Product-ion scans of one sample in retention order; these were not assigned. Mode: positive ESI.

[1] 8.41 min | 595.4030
# m/z (Th), relative abundance
287.0544, 0.53
579.4799, 1.00

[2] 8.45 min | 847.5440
# m/z (Th), relative abundance
184.0739, 1.00

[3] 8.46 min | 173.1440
# m/z (Th), relative abundance
107.0492, 0.04
131.0856, 1.00
132.0533, 0.05
132.0916, 0.05
135.0424, 0.05
145.0998, 0.14
149.0233, 0.09

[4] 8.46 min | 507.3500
# m/z (Th), relative abundance
195.0045, 0.37
229.1383, 0.19
261.2197, 0.16
313.2707, 0.23
367.3205, 0.44
383.1159, 0.18
385.1102, 0.21
424.1437, 0.71
425.1438, 0.35
425.1627, 0.28
426.1378, 1.00
427.1443, 0.17
444.1448, 0.19
489.3631, 0.17

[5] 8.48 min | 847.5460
# m/z (Th), relative abundance
184.0710, 1.00

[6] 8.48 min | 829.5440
# m/z (Th), relative abundance
184.0735, 1.00
674.4327, 0.12
714.4675, 0.05
776.5131, 0.08
777.5241, 0.05
792.5183, 0.12
793.5192, 0.09
796.5464, 0.09
810.5232, 0.18
811.5297, 0.19
812.5379, 0.10
814.5529, 0.10
815.5596, 0.06

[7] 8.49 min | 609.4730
# m/z (Th), relative abundance
147.1220, 0.07
221.0844, 0.24
257.1899, 0.07
275.2001, 0.19
281.0487, 0.11
355.0732, 1.00
356.0690, 0.34
357.0711, 0.18
400.1071, 0.06
415.0423, 0.10
517.4063, 0.07
577.1095, 0.09
591.4442, 0.15
592.4409, 0.14

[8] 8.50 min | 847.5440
# m/z (Th), relative abundance
184.0741, 1.00

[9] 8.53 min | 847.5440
# m/z (Th), relative abundance
184.0739, 1.00
587.4694, 0.19

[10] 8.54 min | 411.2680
# m/z (Th), relative abundance
112.0750, 0.05
129.1027, 0.08
157.0981, 0.08
158.0800, 0.06
175.1077, 0.25
371.1636, 1.00
372.1655, 0.16
373.1550, 0.05
373.1727, 0.06

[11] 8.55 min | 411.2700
# m/z (Th), relative abundance
112.0773, 0.08
129.1027, 0.10
130.0497, 0.07
157.0975, 0.13
158.0809, 0.10
175.1080, 0.37
371.1634, 1.00
372.1576, 0.11
372.1761, 0.11
373.1624, 0.04

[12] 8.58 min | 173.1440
# m/z (Th), relative abundance
131.0860, 1.00
132.0889, 0.14

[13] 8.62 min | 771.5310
# m/z (Th), relative abundance
184.0745, 0.19
591.4409, 0.07
609.4520, 1.00
610.4548, 0.43
611.4586, 0.12
753.4933, 0.04
754.5378, 0.16
755.5364, 0.06

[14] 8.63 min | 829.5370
# m/z (Th), relative abundance
184.0738, 1.00
535.2912, 0.17
812.5410, 0.30
814.5502, 0.15

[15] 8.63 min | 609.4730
# m/z (Th), relative abundance
221.0845, 0.14
281.0512, 0.13
333.2483, 0.12
351.2691, 0.09
355.0689, 1.00
356.0705, 0.27
357.0678, 0.14
517.4033, 0.41
518.4073, 0.19
535.4089, 0.35
536.4199, 0.08
591.4391, 0.85
592.4454, 0.32
593.4451, 0.10

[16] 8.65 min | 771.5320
# m/z (Th), relative abundance
184.0742, 0.07
591.4420, 0.07
609.4509, 1.00
610.4552, 0.45
611.4576, 0.11
754.5328, 0.08

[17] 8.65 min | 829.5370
# m/z (Th), relative abundance
184.0740, 1.00
535.2899, 0.42
812.5386, 0.28

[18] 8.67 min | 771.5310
# m/z (Th), relative abundance
184.0737, 0.08
591.4418, 0.05
609.4510, 1.00
610.4551, 0.42
611.4589, 0.12
754.5347, 0.06

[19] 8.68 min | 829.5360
# m/z (Th), relative abundance
184.0738, 1.00
812.5366, 0.28

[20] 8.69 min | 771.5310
# m/z (Th), relative abundance
184.0739, 0.14
591.4408, 0.06
609.4507, 1.00
610.4542, 0.45
611.4574, 0.12
753.4885, 0.04
754.5393, 0.12
755.5473, 0.05

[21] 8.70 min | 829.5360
# m/z (Th), relative abundance
184.0738, 1.00
535.2891, 0.21
812.5402, 0.37

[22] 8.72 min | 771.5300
# m/z (Th), relative abundance
184.0736, 0.13
591.4404, 0.07
609.4506, 1.00
610.4542, 0.47
611.4581, 0.12
754.5342, 0.14
755.5344, 0.07

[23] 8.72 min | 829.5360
# m/z (Th), relative abundance
184.0734, 0.85
425.2142, 0.86
426.2166, 1.00
427.2220, 0.27
535.2881, 0.14
778.5386, 0.11
794.5322, 0.13
811.5156, 0.11
812.5432, 0.36

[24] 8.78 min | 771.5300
# m/z (Th), relative abundance
184.0745, 0.86
371.1636, 0.08
425.2141, 0.14
591.4412, 0.07
595.4730, 0.05
609.4515, 1.00
610.4536, 0.45
611.4596, 0.13
754.5359, 0.91
755.5396, 0.42
756.5522, 0.11

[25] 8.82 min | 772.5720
# m/z (Th), relative abundance
184.0737, 0.96
185.0777, 0.06
609.4489, 0.07
610.4506, 0.04
613.4429, 0.05
631.4575, 0.04
754.5366, 1.00
755.5400, 0.46
756.5447, 0.13

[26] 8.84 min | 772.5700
# m/z (Th), relative abundance
184.0744, 1.00
185.0759, 0.06
609.4508, 0.07
610.4560, 0.05
613.4482, 0.11
614.4491, 0.04
631.4587, 0.08
754.5372, 0.97
755.5410, 0.51
756.5411, 0.13

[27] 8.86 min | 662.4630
# m/z (Th), relative abundance
184.0740, 1.00
185.0771, 0.06

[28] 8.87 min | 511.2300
# m/z (Th), relative abundance
89.0601, 0.04
265.2487, 0.05
339.2899, 1.00
340.2908, 0.18
341.2967, 0.05
371.1645, 0.09
387.1299, 0.05
430.3147, 0.04
471.2516, 0.09
473.3425, 0.05
475.2849, 0.05

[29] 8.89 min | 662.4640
# m/z (Th), relative abundance
184.0740, 1.00
185.0757, 0.06

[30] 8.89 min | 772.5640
# m/z (Th), relative abundance
184.0737, 1.00
185.0779, 0.05
609.4512, 0.08
610.4540, 0.06
613.4432, 0.04
754.5383, 0.99
755.5413, 0.47
756.5432, 0.14

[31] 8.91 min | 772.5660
# m/z (Th), relative abundance
184.0740, 1.00
185.0775, 0.06
609.4501, 0.14
610.4555, 0.10
754.5381, 0.98
755.5416, 0.45
756.5438, 0.13

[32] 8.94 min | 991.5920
# m/z (Th), relative abundance
184.0761, 0.77
208.9083, 1.00

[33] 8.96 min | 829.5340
# m/z (Th), relative abundance
184.0739, 1.00
812.5397, 0.26

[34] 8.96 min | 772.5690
# m/z (Th), relative abundance
184.0741, 1.00
185.0769, 0.05
335.2578, 0.05
609.4507, 0.16
610.4562, 0.11
611.4631, 0.07
754.5377, 0.95
755.5397, 0.51
756.5438, 0.13

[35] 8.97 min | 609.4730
# m/z (Th), relative abundance
145.1008, 0.04
221.0830, 0.21
239.1750, 0.07
257.1920, 0.10
275.2003, 0.05
281.0498, 0.14
331.2278, 0.07
335.2569, 0.10
336.2595, 0.04
355.0709, 1.00
356.0716, 0.28
357.0669, 0.18
415.0394, 0.05
591.4463, 0.05

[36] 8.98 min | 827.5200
# m/z (Th), relative abundance
184.0741, 1.00
425.2171, 0.54
519.2957, 0.16
794.5328, 0.20

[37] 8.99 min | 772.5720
# m/z (Th), relative abundance
184.0738, 1.00
185.0773, 0.07
257.1912, 0.05
335.2571, 0.05
609.4513, 0.14
610.4546, 0.11
611.4611, 0.10
612.4682, 0.04
754.5383, 0.99
755.5408, 0.48
756.5422, 0.14

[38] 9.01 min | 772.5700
# m/z (Th), relative abundance
184.0738, 0.99
185.0770, 0.07
609.4490, 0.10
610.4565, 0.06
611.4662, 0.19
612.4710, 0.08
754.5373, 1.00
755.5407, 0.49
756.5433, 0.15

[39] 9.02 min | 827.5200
# m/z (Th), relative abundance
184.0745, 1.00
425.2110, 0.54
810.5352, 0.17

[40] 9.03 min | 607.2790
# m/z (Th), relative abundance
221.0856, 0.33
281.0480, 0.13
355.0707, 1.00
356.0688, 0.25
547.2312, 0.31
548.2429, 0.10
579.2595, 0.37

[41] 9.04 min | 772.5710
# m/z (Th), relative abundance
184.0738, 0.96
185.0781, 0.06
611.4650, 0.21
612.4668, 0.07
754.5364, 1.00
755.5397, 0.48
756.5436, 0.12

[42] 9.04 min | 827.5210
# m/z (Th), relative abundance
184.0736, 1.00
185.0787, 0.07
425.2147, 0.35
426.2170, 0.07
549.2595, 0.07
794.5273, 0.13
808.5040, 0.07
810.5263, 0.09

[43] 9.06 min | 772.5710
# m/z (Th), relative abundance
184.0741, 1.00
185.0767, 0.06
611.4662, 0.21
612.4725, 0.08
754.5372, 0.96
755.5397, 0.49
756.5428, 0.12

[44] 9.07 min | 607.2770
# m/z (Th), relative abundance
221.0842, 0.23
257.1926, 0.05
267.0024, 0.05
281.0509, 0.18
314.2813, 0.04
355.0691, 1.00
356.0679, 0.28
371.1014, 0.05
400.9853, 0.05
415.0358, 0.08
489.0617, 0.05
547.2361, 0.05
591.4409, 0.05

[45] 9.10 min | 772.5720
# m/z (Th), relative abundance
184.0743, 0.90
185.0768, 0.06
371.1019, 0.04
611.4695, 0.10
754.5370, 1.00
755.5413, 0.44
756.5408, 0.14

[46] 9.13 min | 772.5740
# m/z (Th), relative abundance
184.0739, 0.99
185.0761, 0.04
355.0703, 0.04
754.5369, 1.00
755.5410, 0.45
756.5450, 0.14

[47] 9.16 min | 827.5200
# m/z (Th), relative abundance
184.0733, 1.00
425.2156, 0.33
426.2128, 0.13
687.6280, 0.07
767.4476, 0.06
769.4700, 0.07
794.5129, 0.09
794.5472, 0.06
810.5280, 0.05
811.5339, 0.07
812.5473, 0.06

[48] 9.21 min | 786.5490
# m/z (Th), relative abundance
184.0741, 1.00
185.0791, 0.06
335.2525, 0.05
607.4370, 0.06
752.5209, 0.17
753.5240, 0.07
768.5171, 0.31
769.5203, 0.14
770.5322, 0.31
771.5324, 0.15

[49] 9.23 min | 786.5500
# m/z (Th), relative abundance
184.0740, 1.00
185.0757, 0.07
335.2576, 0.05
607.4330, 0.06
625.4473, 0.04
752.5204, 0.16
753.5264, 0.06
768.5150, 0.25
769.5179, 0.14
770.5308, 0.28
771.5188, 0.07
771.5511, 0.06

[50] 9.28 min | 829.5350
# m/z (Th), relative abundance
184.0747, 1.00
427.2475, 0.10
747.3489, 0.09
796.5439, 0.09
812.5566, 0.08
814.5569, 0.37

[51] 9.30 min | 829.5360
# m/z (Th), relative abundance
184.0738, 1.00
185.0752, 0.11
744.4465, 0.08
812.5421, 0.10
814.5624, 0.17

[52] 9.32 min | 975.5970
# m/z (Th), relative abundance
974.5514, 0.01
975.5638, 1.00
975.6747, 0.01

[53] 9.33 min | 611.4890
# m/z (Th), relative abundance
221.0850, 0.33
241.1938, 0.25
259.2058, 0.69
261.2211, 0.24
281.0509, 0.21
333.2432, 0.60
335.2581, 0.91
336.2642, 0.23
355.0697, 1.00
356.0699, 0.77
357.0668, 0.61
519.4249, 0.24
593.4561, 0.61
594.4602, 0.24

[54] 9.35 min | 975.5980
# m/z (Th), relative abundance
974.5505, 0.01
975.4687, 0.01
975.5643, 1.00
975.6543, 0.03

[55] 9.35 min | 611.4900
# m/z (Th), relative abundance
241.1951, 0.25
259.2055, 0.74
261.2201, 0.18
333.2422, 0.65
334.2465, 0.21
335.2579, 1.00
336.2605, 0.23
355.0701, 0.36
356.0694, 0.31
357.0677, 0.23
519.4197, 0.30
537.4304, 0.16
593.4559, 0.81
594.4564, 0.32

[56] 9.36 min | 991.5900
# m/z (Th), relative abundance
740.3604, 0.18
824.4501, 0.22
863.4797, 0.21
864.4814, 1.00
865.4759, 0.73
866.4640, 0.20
881.4817, 0.14
904.5082, 0.27
905.4868, 0.61
906.4921, 0.24
945.5150, 0.38
946.5189, 0.18
973.5500, 0.73
974.5476, 0.44

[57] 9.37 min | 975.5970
# m/z (Th), relative abundance
974.5486, 0.01
975.4652, 0.01
975.5642, 1.00
975.6588, 0.03

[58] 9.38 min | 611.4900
# m/z (Th), relative abundance
161.1329, 0.18
241.1949, 0.24
259.2065, 0.67
260.2093, 0.15
261.2205, 0.18
333.2421, 0.65
334.2437, 0.17
335.2589, 1.00
336.2622, 0.20
355.0698, 0.21
356.0708, 0.21
519.4210, 0.28
593.4567, 0.73
594.4602, 0.29

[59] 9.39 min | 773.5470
# m/z (Th), relative abundance
184.0745, 0.13
259.2058, 0.16
333.2424, 0.15
335.2588, 0.29
336.2629, 0.08
593.4566, 0.08
611.4672, 1.00
612.4697, 0.49
613.4742, 0.12
719.4830, 0.07
737.5004, 0.07
754.5358, 0.08
755.5213, 0.16
756.5182, 0.06

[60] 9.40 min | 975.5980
# m/z (Th), relative abundance
974.5508, 0.01
975.4750, 0.01
975.5646, 1.00
975.6577, 0.03

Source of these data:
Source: Camellia sinensis
Material: green tea
Title: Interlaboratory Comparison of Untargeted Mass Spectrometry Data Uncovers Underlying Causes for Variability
